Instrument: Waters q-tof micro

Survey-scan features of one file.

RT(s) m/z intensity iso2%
588 1130.090 3.7e3 -
588 1150.017 1.9e3 -
589 1129.082 4.0e3 -
589 1134.050 2.5e3 -
589 1103.069 3.1e3 -
589 1104.070 2.2e3 -
589 1109.034 1.4e3 -
592 362.926 1.8e3 -
595 338.342 4.1e3 -
595 1061.058 1.4e3 -
595 1062.048 1.3e3 -
595 326.378 1.5e3 -
595 1066.011 1.4e3 -
595 892.889 1.9e3 -
595 362.923 1.4e3 -
596 369.352 4.6e3 -
596 913.811 1.4e3 -
